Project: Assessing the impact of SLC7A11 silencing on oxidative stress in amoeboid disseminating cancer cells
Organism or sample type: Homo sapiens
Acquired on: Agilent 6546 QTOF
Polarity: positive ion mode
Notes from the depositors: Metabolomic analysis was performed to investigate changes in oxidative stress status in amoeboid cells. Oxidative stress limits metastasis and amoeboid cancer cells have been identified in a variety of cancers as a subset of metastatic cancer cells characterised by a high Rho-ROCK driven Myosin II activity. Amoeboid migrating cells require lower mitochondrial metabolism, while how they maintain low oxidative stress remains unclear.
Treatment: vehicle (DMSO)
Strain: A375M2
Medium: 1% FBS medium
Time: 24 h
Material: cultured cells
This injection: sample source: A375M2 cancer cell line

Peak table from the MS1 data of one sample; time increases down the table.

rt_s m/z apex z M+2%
76 904.781 8.2e3 - -
77 704.858 1.2e4 - -
77 1430.688 9.4e3 1 17
77 508.000 8.0e3 1 -
77 1102.724 5.7e3 - -
77 1628.630 5.6e3 - -
79 1078.763 2.3e4 - -
79 1254.726 1.7e4 1 16
79 177.974 1.3e4 - -
79 728.817 9.7e3 - -
80 110.939 1.1e4 - -
80 140.957 9.9e3 - -
81 902.800 2.8e4 - -
81 1270.692 1.1e4 - -
81 1452.669 1.0e4 1 22
82 1056.783 8.4e3 - -
83 112.954 6.0e3 - -
84 918.768 2.6e4 1 -
84 159.963 1.2e4 - -
85 552.881 5.2e3 - -
86 551.866 6.2e3 - -
88 160.964 9.6e3 - -
89 1468.634 1.1e4 1 18
89 1080.759 5.9e3 - -
90 1292.673 1.9e4 1 18
90 1270.712 5.6e3 - -
90 946.754 5.3e3 - -
91 1490.614 7.2e3 - -
91 1474.648 5.3e3 - -
92 1484.601 5.7e3 - -
93 198.961 2.3e4 - -
94 1116.709 2.1e4 - -
95 552.870 8.9e3 - -
95 375.918 5.6e3 - -
96 1100.743 1.9e4 1 -
96 704.859 7.5e3 - -
97 567.845 7.9e3 - -
98 199.955 5.9e3 - -
98 104.106 5.6e3 - -
99 1254.728 7.5e3 - -
99 582.814 6.9e3 - -
99 551.868 6.3e3 - -
100 748.819 1.9e4 1 15
102 924.781 1.9e4 - -
102 1308.639 8.8e3 - -
102 1122.724 8.8e3 - -
104 1298.686 7.1e3 - -
105 940.746 2.3e4 1 -
106 1132.677 1.2e4 1 -
106 1314.651 1.0e4 1 -
107 764.785 2.8e4 - -
107 1314.677 7.6e3 - -
107 568.845 7.5e3 - -
110 1330.617 6.3e3 1 -
111 372.869 3.2e4 - -
111 354.859 5.7e3 - -
114 396.895 2.8e4 - -
114 572.858 2.3e4 - -
115 962.729 1.2e4 - -
115 1138.691 1.1e4 - -
115 946.763 9.2e3 - -
115 392.882 8.5e3 - -
116 956.715 1.5e4 1 -
118 214.926 1.4e4 - -
119 406.852 2.5e4 - -
119 780.752 1.6e4 1 11
119 770.801 8.4e3 - -
119 391.883 8.0e3 - -
119 1336.628 5.5e3 - -
119 1308.638 5.4e3 - -
121 1154.656 7.2e3 1 -
122 766.766 5.2e3 - -
127 594.838 1.1e4 - -
127 113.022 5.6e3 - -
129 1116.710 1.1e4 - -
130 978.694 9.4e3 - -
130 394.872 7.9e3 - -
130 568.849 5.2e3 - -
131 588.823 3.4e4 - -
133 786.766 1.4e4 - -
134 1160.669 5.5e3 - -
135 444.798 6.4e3 - -
136 984.709 7.0e3 - -
139 497.834 5.1e3 - -
141 212.878 9.6e3 - -
142 590.801 6.6e3 - -
143 376.900 1.2e4 - -
143 271.915 5.9e3 - -
143 278.905 5.8e3 - -
145 394.849 8.0e3 - -
146 202.923 1.7e4 - -
146 410.816 1.0e4 - -
146 200.928 6.2e3 - -
146 818.699 6.1e3 - -
146 1000.674 6.0e3 - -
147 766.767 5.4e3 - -
148 808.748 7.2e3 - -
149 610.805 1.7e4 - -
149 414.840 7.1e3 - -
149 984.712 5.8e3 - -
150 246.933 9.5e3 - -
150 616.821 5.5e3 - -
151 230.889 1.4e4 - -
151 802.731 9.2e3 - -
152 418.877 1.2e4 - -
152 136.930 7.7e3 - -
152 242.916 6.0e3 - -
153 196.915 1.5e4 - -
153 440.859 5.7e3 - -
153 110.059 5.6e3 - -
155 632.786 9.0e3 - -
155 456.825 6.1e3 - -
155 824.714 5.3e3 - -
157 116.940 3.1e4 - -
157 434.843 1.5e4 - -
157 444.799 8.5e3 - -
157 218.888 8.2e3 - -
157 117.930 6.9e3 - -
158 236.899 2.5e4 - -
158 604.789 1.8e4 - -
158 450.810 5.5e3 - -
158 642.736 5.1e3 - -
159 218.938 1.2e4 - -
159 626.770 1.0e4 - -
159 298.869 7.0e3 - -
160 218.910 5.7e3 - -
161 394.840 6.4e3 - -
161 552.861 5.4e3 - -
162 282.891 1.2e4 1 -
162 109.942 9.9e3 - -
162 118.946 8.2e3 - -
162 197.923 7.4e3 - -
162 404.861 6.9e3 - -
162 413.849 6.3e3 - -
162 305.894 6.2e3 - -
163 396.884 2.1e4 1 29
163 356.891 1.6e4 1 22
163 208.908 6.4e3 - -
163 217.913 6.2e3 - -
163 338.882 5.4e3 - -
163 316.878 5.2e3 - -
164 189.934 1.9e4 2 -
164 572.835 1.5e4 1 38
164 378.862 1.3e4 - -
164 221.955 1.0e4 - -
164 149.952 7.0e3 - -
164 770.769 5.7e3 1 53
164 616.776 5.3e3 - -
164 150.919 5.3e3 - -
165 594.804 1.3e4 1 47
165 298.903 9.5e3 - -
165 216.950 9.3e3 - -
165 407.857 8.4e3 2 -
165 190.933 7.8e3 - -
165 397.372 5.3e3 - -
166 297.905 1.3e4 2 -
166 162.919 1.1e4 - -
166 299.884 9.3e3 - -
166 112.005 9.2e3 - -
166 103.943 9.2e3 - -
166 300.875 8.8e3 - -
166 190.898 6.3e3 - -
166 289.897 6.0e3 - -
167 120.953 1.8e4 - -
167 244.944 1.1e4 1 24
167 102.950 7.2e3 - -
167 310.388 6.8e3 - -
167 466.843 6.0e3 1 -
167 150.941 5.7e3 - -
167 202.911 5.6e3 - -
168 111.458 1.9e4 - -
168 409.854 6.5e3 1 -
168 342.878 6.5e3 2 -
168 300.884 5.6e3 2 -
169 100.963 2.9e4 - -
169 308.890 1.8e4 2 -
169 101.953 1.8e4 - -
169 130.948 1.8e4 - -
169 111.957 1.6e4 - -
169 220.921 1.3e4 - -
169 201.419 1.3e4 - -
169 104.940 1.2e4 - -
169 244.910 9.1e3 2 -
169 419.841 7.8e3 2 -
169 319.875 5.5e3 2 -
170 209.924 3.1e4 2 -
170 200.919 2.4e4 - -
170 210.923 1.8e4 - -
170 309.889 1.4e4 - -
170 464.846 1.1e4 - -
170 201.918 1.1e4 2 -
170 115.956 1.0e4 - -
170 221.909 9.1e3 - -
170 286.914 7.0e3 - -
170 124.961 6.8e3 - -
170 206.893 6.7e3 - -
170 465.846 6.6e3 - -
170 222.906 6.6e3 - -
170 131.471 6.6e3 - -
170 112.050 5.8e3 - -
170 420.840 5.7e3 - -
170 343.875 5.1e3 - -
171 220.909 2.1e4 2 -
171 266.925 1.8e4 1 36
171 144.945 1.7e4 - -
171 307.940 1.5e4 1 34
171 143.968 9.3e3 - -
171 244.412 7.9e3 - -
171 408.856 7.2e3 - -
171 102.960 7.0e3 - -
171 161.926 6.8e3 - -
171 119.963 6.8e3 - -
171 118.974 6.8e3 - -
171 142.922 6.1e3 - -
171 260.894 6.0e3 - -
171 131.948 5.7e3 - -
171 238.919 5.6e3 - -
171 122.950 5.3e3 - -
172 183.962 3.0e4 - -
172 138.972 2.0e4 - -
172 243.911 1.5e4 - -
172 334.888 1.2e4 - -
172 448.868 8.5e3 - -
172 145.944 7.2e3 - -
172 278.898 6.9e3 - -
172 145.446 6.9e3 - -
172 335.889 6.8e3 - -
172 336.887 6.0e3 - -
172 449.869 5.9e3 - -
172 139.973 5.8e3 - -
172 450.864 5.2e3 - -
172 532.821 5.2e3 - -
173 288.896 1.2e4 - -
173 109.962 9.7e3 - -
173 288.908 8.3e3 - -
173 334.901 7.5e3 - -
173 140.969 7.1e3 - -
173 222.941 6.1e3 - -
173 268.946 5.3e3 - -
175 310.889 1.3e4 - -
175 126.127 6.7e3 - -
176 272.943 1.3e4 - -
176 332.872 1.3e4 1 30
176 242.924 1.1e4 - -
176 263.145 7.1e3 - -
176 362.924 6.5e3 - -
176 232.906 6.3e3 - -
176 600.279 5.3e3 - -
177 400.859 1.3e4 - -
177 468.847 1.2e4 - -
177 536.833 8.5e3 - -
177 672.806 7.7e3 - -
177 604.820 7.5e3 - -
177 498.900 7.0e3 - -
177 430.911 6.8e3 - -
177 740.797 6.7e3 - -
177 634.873 6.1e3 - -
177 808.780 5.2e3 - -
177 770.847 5.2e3 - -
177 672.817 5.1e3 - -
178 490.841 2.6e4 - -
178 422.853 2.6e4 - -
178 242.916 1.7e4 - -
178 558.827 1.6e4 - -
178 626.814 1.5e4 - -
178 778.755 1.4e4 - -
178 162.950 1.3e4 - -
178 224.905 1.3e4 - -
178 710.768 1.3e4 - -
178 332.883 1.2e4 - -
178 280.871 1.2e4 - -
178 694.800 1.2e4 - -
178 762.788 1.1e4 - -
178 642.780 1.1e4 - -
178 302.853 1.1e4 - -
178 552.809 1.0e4 - -
178 620.796 9.9e3 - -
178 484.823 9.2e3 - -
178 370.840 8.9e3 - -
178 846.739 8.7e3 - -
178 830.773 8.0e3 - -
178 438.827 7.4e3 - -
178 574.796 7.2e3 - -
178 914.727 6.8e3 - -
178 462.842 6.3e3 - -
178 688.783 6.2e3 - -
178 862.701 6.1e3 - -
178 400.871 5.7e3 - -
178 930.692 5.4e3 - -
178 898.761 5.3e3 - -
180 254.898 2.0e4 - -
181 288.858 1.7e4 - -
181 328.851 1.5e4 - -
181 306.869 1.4e4 - -
181 180.903 8.3e3 - -
181 202.884 5.8e3 - -
181 464.824 5.7e3 - -
183 244.869 6.3e3 - -
190 206.054 1.2e4 1 -
191 191.039 3.0e4 1 -
191 553.164 1.4e4 - -
191 463.156 9.2e3 - -
192 441.173 1.5e4 1 -
192 180.903 8.6e3 - -
192 338.049 7.3e3 - -
193 164.028 1.4e4 - -
194 203.051 1.8e4 - -
194 240.098 6.9e3 - -
195 192.023 2.8e4 1 -
195 125.006 9.3e3 - -
195 102.054 8.3e3 - -
196 405.021 1.7e4 1 -
196 333.963 1.5e4 1 -
196 383.039 1.1e4 - -
196 524.979 1.1e4 - -
196 170.041 1.1e4 - -
196 142.947 9.9e3 - -
196 596.036 5.9e3 - -
196 546.960 5.2e3 - -
197 271.963 1.2e4 - -
197 355.945 1.1e4 - -
197 140.067 6.5e3 - -
197 229.979 6.4e3 - -
200 125.046 1.1e4 - -
201 652.048 2.2e4 1 -
201 630.067 1.6e4 1 -
201 119.060 1.2e4 1 -
201 674.031 1.1e4 1 -
201 793.989 6.3e3 1 -
201 108.044 5.6e3 - -
202 426.989 1.9e4 1 -
202 204.085 1.3e4 - -
202 110.059 1.1e4 1 -
202 186.075 6.8e3 - -
202 144.065 5.4e3 - -
203 121.027 5.9e3 - -
204 274.090 2.1e4 1 -
204 292.101 1.5e4 1 -
204 474.032 6.9e3 - -
204 130.049 5.6e3 - -
205 113.029 2.3e4 - -
205 126.036 5.5e3 - -
206 254.195 9.8e3 - -
206 129.065 6.8e3 - -
207 1036.974 1.8e4 1 8
207 1058.955 1.7e4 1 10
207 280.897 1.1e4 - -
207 1014.992 8.8e3 1 -
207 410.023 7.9e3 - -
207 693.902 7.1e3 - -
207 671.920 5.6e3 1 -
208 1080.936 1.3e4 1 -
208 263.145 8.6e3 - -
208 1102.918 6.0e3 - -
208 394.928 6.0e3 - -
209 154.058 1.9e4 - -
209 136.047 1.8e4 - -
209 683.030 1.5e4 - -
209 115.049 1.2e4 - -
209 661.049 1.2e4 - -
209 589.916 1.2e4 1 16
209 176.039 9.2e3 - -
209 705.014 8.1e3 - -
209 639.067 7.9e3 - -
209 376.918 7.8e3 - -
210 595.927 2.1e4 1 -
210 545.950 1.8e4 1 11
210 567.932 1.6e4 1 11
210 170.032 6.8e3 - -
210 611.900 6.0e3 - -
210 715.884 5.2e3 - -
210 416.910 5.2e3 - -
210 653.886 5.2e3 - -
211 568.181 1.0e4 1 -
212 335.093 2.6e4 1 -
212 365.103 2.6e4 - -
212 110.059 2.1e4 - -
212 471.998 2.1e4 - -
212 155.117 2.0e4 - -
212 357.247 1.2e4 - -
212 141.065 1.1e4 - -
212 493.980 1.0e4 - -
212 169.132 8.9e3 - -
213 126.054 2.7e4 1 -
213 343.232 2.6e4 1 -
213 100.111 2.3e4 - -
213 211.143 1.5e4 - -
213 368.021 1.5e4 - -
213 324.057 1.2e4 - -
213 200.931 1.2e4 - -
213 100.075 1.0e4 - -
213 286.175 9.2e3 - -
213 113.070 7.8e3 - -
213 444.028 7.5e3 - -
213 198.087 7.4e3 - -
213 134.032 6.5e3 - -
213 549.969 6.1e3 - -
213 150.076 6.0e3 - -
213 330.057 5.7e3 - -
213 1193.087 5.2e3 - -
